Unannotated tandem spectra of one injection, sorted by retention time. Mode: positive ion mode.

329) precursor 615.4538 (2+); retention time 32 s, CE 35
mz 173.4643 abund 100
mz 173.4552 abund 50
mz 133.0855 abund 47
mz 177.1113 abund 28
mz 839.0283 abund 25
mz 220.8447 abund 24
mz 386.3362 abund 23
mz 281.6461 abund 23
mz 380.6836 abund 23
mz 195.2358 abund 20
mz 148.4705 abund 20
mz 162.4712 abund 19
mz 160.7402 abund 19
mz 143.6825 abund 16

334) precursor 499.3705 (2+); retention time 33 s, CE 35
mz 173.4628 abund 100
mz 294.8771 abund 24
mz 226.9507 abund 19
mz 315.9641 abund 13
mz 393.0840 abund 13
mz 164.9202 abund 12
mz 623.7083 abund 11
mz 605.8575 abund 11
mz 219.2056 abund 11
mz 221.6044 abund 11
mz 202.2880 abund 10
mz 235.1600 abund 10
mz 184.0074 abund 10
mz 133.0853 abund 10

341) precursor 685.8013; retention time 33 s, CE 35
mz 89.0593 abund 100
mz 133.0854 abund 60
mz 177.1120 abund 46
mz 468.3170 abund 42
mz 272.1438 abund 37
mz 320.9529 abund 36

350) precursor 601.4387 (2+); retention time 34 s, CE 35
mz 173.4593 abund 100
mz 133.0855 abund 37
mz 177.1119 abund 26
mz 417.2602 abund 16
mz 346.5083 abund 12
mz 386.4821 abund 12
mz 341.4772 abund 12
mz 412.5709 abund 11
mz 236.0288 abund 11
mz 208.4296 abund 11
mz 312.7528 abund 11
mz 287.1911 abund 11
mz 235.4037 abund 10
mz 182.1947 abund 10

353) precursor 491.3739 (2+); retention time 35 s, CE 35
mz 173.4641 abund 100
mz 173.4545 abund 35
mz 220.9346 abund 12
mz 493.3136 abund 12
mz 903.5938 abund 12
mz 292.3278 abund 11
mz 606.8530 abund 10
mz 814.4844 abund 10
mz 278.1050 abund 10
mz 248.4286 abund 9
mz 352.5161 abund 9
mz 133.0856 abund 9
mz 196.2207 abund 8
mz 220.6375 abund 8

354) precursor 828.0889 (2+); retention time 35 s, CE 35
mz 173.4573 abund 100
mz 147.3624 abund 51
mz 147.3533 abund 40
mz 173.4666 abund 32
mz 147.3425 abund 27
mz 147.3721 abund 22
mz 546.3878 abund 20
mz 315.5566 abund 19
mz 914.1855 abund 19
mz 300.0330 abund 19
mz 311.5507 abund 19
mz 213.7681 abund 17
mz 205.5312 abund 17
mz 185.1433 abund 17

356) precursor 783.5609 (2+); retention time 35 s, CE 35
mz 173.4579 abund 100
mz 173.4669 abund 22
mz 603.9440 abund 18
mz 684.2816 abund 17
mz 280.9198 abund 16
mz 242.4366 abund 16
mz 1110.6437 abund 16
mz 222.9243 abund 15
mz 720.6683 abund 15
mz 133.0848 abund 13
mz 156.5181 abund 13
mz 248.5042 abund 13
mz 188.8561 abund 12
mz 241.2779 abund 12

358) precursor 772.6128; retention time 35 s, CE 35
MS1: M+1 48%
mz 319.0234 abund 100
mz 89.0594 abund 94
mz 662.2313 abund 85
mz 254.1095 abund 80
mz 133.0857 abund 80
mz 536.2434 abund 78
mz 161.0483 abund 77
mz 166.9678 abund 68
mz 169.9697 abund 67
mz 172.1704 abund 64
mz 118.9889 abund 62
mz 161.0193 abund 61
mz 153.0501 abund 57
mz 120.8651 abund 56

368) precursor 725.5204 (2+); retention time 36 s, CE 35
mz 173.4591 abund 100
mz 133.0855 abund 44
mz 177.1114 abund 19
mz 173.4681 abund 17
mz 1135.8721 abund 12
mz 646.5058 abund 12
mz 383.7818 abund 12
mz 933.2651 abund 11
mz 1151.0770 abund 11
mz 297.7329 abund 10
mz 554.1636 abund 10
mz 149.3674 abund 10
mz 314.4187 abund 10
mz 385.8676 abund 10

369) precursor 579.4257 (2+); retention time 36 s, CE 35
mz 173.4610 abund 100
mz 133.0855 abund 47
mz 177.1118 abund 20
mz 221.1384 abund 12
mz 387.1671 abund 12
mz 1070.7766 abund 12
mz 1000.4127 abund 11
mz 828.5041 abund 10
mz 806.7712 abund 10
mz 1029.4855 abund 10
mz 586.9700 abund 10
mz 1017.6423 abund 10
mz 378.0406 abund 9
mz 738.7652 abund 9

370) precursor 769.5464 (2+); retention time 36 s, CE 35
mz 133.0855 abund 100
mz 173.4569 abund 93
mz 177.1117 abund 89
mz 173.4664 abund 45
mz 761.5338 abund 35
mz 221.1378 abund 32
mz 769.5439 abund 24
mz 1111.3009 abund 24
mz 1481.1228 abund 23
mz 461.7875 abund 22
mz 568.3895 abund 21
mz 265.8296 abund 21
mz 661.6089 abund 20
mz 651.6404 abund 20

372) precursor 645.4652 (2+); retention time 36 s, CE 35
mz 173.4602 abund 100
mz 133.0854 abund 29
mz 686.9247 abund 18
mz 637.2076 abund 18
mz 589.7568 abund 17
mz 345.7971 abund 17
mz 970.3357 abund 15
mz 551.1386 abund 15
mz 611.2240 abund 15
mz 177.1111 abund 14
mz 227.6769 abund 13
mz 159.0338 abund 13
mz 603.0728 abund 13
mz 242.5936 abund 13

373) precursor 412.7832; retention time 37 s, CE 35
mz 87.0438 abund 100
mz 163.0468 abund 86
mz 132.9855 abund 86
mz 168.9348 abund 79
mz 112.1365 abund 76
mz 209.0269 abund 74
mz 301.7894 abund 74

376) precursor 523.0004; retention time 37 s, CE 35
mz 133.0857 abund 100
mz 164.9200 abund 63
mz 89.0595 abund 58
mz 128.0548 abund 51
mz 164.0846 abund 50
mz 109.8569 abund 49
mz 226.1012 abund 47
mz 276.0905 abund 47
mz 286.3385 abund 47
mz 280.1316 abund 43

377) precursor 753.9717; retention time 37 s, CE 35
mz 89.0594 abund 100
mz 731.8781 abund 74
mz 625.6635 abund 73
mz 666.0153 abund 72
mz 455.0631 abund 70
mz 133.0856 abund 68
mz 362.8031 abund 64
mz 338.1107 abund 64
mz 368.7473 abund 61
mz 177.1116 abund 57
mz 110.9381 abund 46
mz 129.1033 abund 44
mz 127.9526 abund 40
mz 87.0438 abund 40

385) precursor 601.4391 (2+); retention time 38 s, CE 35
mz 173.4568 abund 100
mz 133.0854 abund 73
mz 147.3576 abund 65
mz 173.4663 abund 46
mz 147.3675 abund 36
mz 177.1116 abund 36
mz 417.2589 abund 27
mz 147.3384 abund 23
mz 442.7443 abund 22
mz 1102.9193 abund 22
mz 504.4149 abund 20
mz 147.3775 abund 19
mz 147.3479 abund 18
mz 148.5314 abund 17

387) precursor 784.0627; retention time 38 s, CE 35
mz 141.8916 abund 100
mz 89.0594 abund 89
mz 111.9119 abund 69
mz 95.0003 abund 62

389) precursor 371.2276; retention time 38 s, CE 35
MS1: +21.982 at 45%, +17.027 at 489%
mz 129.0544 abund 100
mz 164.9196 abund 78
mz 147.0646 abund 74
mz 261.7852 abund 61
mz 300.0086 abund 58
mz 269.3039 abund 56
mz 160.9931 abund 54

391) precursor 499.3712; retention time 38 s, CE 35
mz 133.0857 abund 100
mz 89.0594 abund 82
mz 90.9762 abund 69
mz 164.9197 abund 60
mz 187.1596 abund 55
mz 274.8458 abund 52
mz 108.0160 abund 48

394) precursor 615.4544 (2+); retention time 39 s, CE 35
mz 173.4601 abund 100
mz 133.0855 abund 21
mz 617.4534 abund 18
mz 413.4842 abund 11
mz 853.3583 abund 10
mz 697.1507 abund 10
mz 734.6652 abund 10
mz 769.5629 abund 9
mz 291.2428 abund 9
mz 561.7614 abund 9
mz 692.2636 abund 9
mz 238.8969 abund 9
mz 712.6606 abund 8
mz 263.1589 abund 8

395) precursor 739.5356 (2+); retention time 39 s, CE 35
mz 173.4650 abund 100
mz 173.4554 abund 70
mz 1474.5245 abund 27
mz 654.2968 abund 19
mz 406.9582 abund 18
mz 136.7348 abund 18
mz 159.9131 abund 18
mz 218.6963 abund 18
mz 368.9629 abund 17
mz 269.2152 abund 17
mz 133.0850 abund 14
mz 131.5542 abund 12

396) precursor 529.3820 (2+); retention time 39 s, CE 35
mz 173.4569 abund 100
mz 173.4664 abund 47
mz 437.6134 abund 11
mz 259.7624 abund 11
mz 204.5145 abund 11
mz 133.0852 abund 10
mz 148.5656 abund 10
mz 206.8538 abund 10
mz 212.1254 abund 9
mz 205.3844 abund 9
mz 210.1931 abund 8
mz 151.5716 abund 8
mz 135.3922 abund 8
mz 119.1798 abund 8

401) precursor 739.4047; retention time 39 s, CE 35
mz 133.0857 abund 100
mz 441.4938 abund 96
mz 628.3090 abund 81
mz 406.7885 abund 77
mz 178.9116 abund 77
mz 197.7896 abund 68
mz 201.2389 abund 66
mz 129.0868 abund 59
mz 143.0768 abund 56
mz 149.8563 abund 56
mz 113.8916 abund 50
mz 89.0593 abund 48
mz 113.9887 abund 48
mz 86.9524 abund 39

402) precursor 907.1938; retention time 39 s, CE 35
mz 173.4604 abund 100
mz 191.6634 abund 5
mz 489.6378 abund 5
mz 821.1398 abund 5
mz 203.3408 abund 4
mz 298.4741 abund 4
mz 165.6866 abund 4
mz 180.7493 abund 4
mz 176.4785 abund 4
mz 148.6546 abund 3
mz 106.0456 abund 3
mz 104.6167 abund 3
mz 112.1959 abund 3
mz 100.4337 abund 3

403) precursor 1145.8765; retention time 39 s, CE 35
mz 741.1016 abund 100
mz 782.1275 abund 87
mz 548.6880 abund 83
mz 491.0049 abund 83
mz 194.9392 abund 80
mz 1119.5231 abund 80
mz 1012.4680 abund 79
mz 617.9374 abund 78
mz 216.7934 abund 76
mz 362.8232 abund 74
mz 149.8528 abund 72
mz 193.0023 abund 69
mz 140.1203 abund 67
mz 165.1627 abund 58

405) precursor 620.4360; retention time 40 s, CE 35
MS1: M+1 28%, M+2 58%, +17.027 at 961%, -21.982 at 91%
mz 620.4390 abund 100
mz 133.0856 abund 38
mz 89.0595 abund 33
mz 277.2155 abund 21
mz 603.4072 abund 21
mz 382.3510 abund 17
mz 164.9200 abund 15
mz 110.1247 abund 14
mz 93.1108 abund 14
mz 441.9445 abund 13
mz 151.0470 abund 13

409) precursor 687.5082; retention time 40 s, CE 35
mz 89.0593 abund 100
mz 133.0853 abund 70
mz 370.3055 abund 41
mz 531.5817 abund 35
mz 294.0070 abund 32
mz 263.7078 abund 32

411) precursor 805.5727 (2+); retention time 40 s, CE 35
mz 173.4592 abund 100
mz 1167.8500 abund 9
mz 646.4496 abund 9
mz 1183.7976 abund 8
mz 548.0654 abund 7
mz 381.1024 abund 7
mz 534.4272 abund 7
mz 299.6952 abund 7
mz 311.2404 abund 7
mz 177.1117 abund 7
mz 196.8392 abund 7
mz 241.9435 abund 6
mz 185.1120 abund 6
mz 159.6217 abund 6

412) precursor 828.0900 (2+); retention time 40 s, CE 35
mz 173.4645 abund 100
mz 173.4550 abund 47
mz 1632.6039 abund 15
mz 391.3407 abund 14
mz 1297.5927 abund 11
mz 595.0898 abund 11
mz 655.1179 abund 11
mz 290.6185 abund 10
mz 166.1195 abund 10
mz 292.2072 abund 10
mz 158.8306 abund 10
mz 388.5542 abund 10
mz 192.6130 abund 9
mz 164.4154 abund 8

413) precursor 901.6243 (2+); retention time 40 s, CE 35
mz 173.4564 abund 100
mz 173.4660 abund 72
mz 1170.5090 abund 17
mz 1636.0851 abund 16
mz 803.4914 abund 16
mz 1379.7371 abund 15
mz 757.5503 abund 15
mz 630.9023 abund 14
mz 468.7355 abund 14
mz 404.1479 abund 14
mz 247.1784 abund 13
mz 664.0837 abund 13
mz 176.8488 abund 13
mz 183.1282 abund 13

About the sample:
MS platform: Obitrap ID-X Tribrid
Study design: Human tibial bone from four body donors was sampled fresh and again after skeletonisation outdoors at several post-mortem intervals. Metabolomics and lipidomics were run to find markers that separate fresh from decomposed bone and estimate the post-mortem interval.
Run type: pooled QC
Method: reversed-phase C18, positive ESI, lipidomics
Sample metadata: material: Bone
Title: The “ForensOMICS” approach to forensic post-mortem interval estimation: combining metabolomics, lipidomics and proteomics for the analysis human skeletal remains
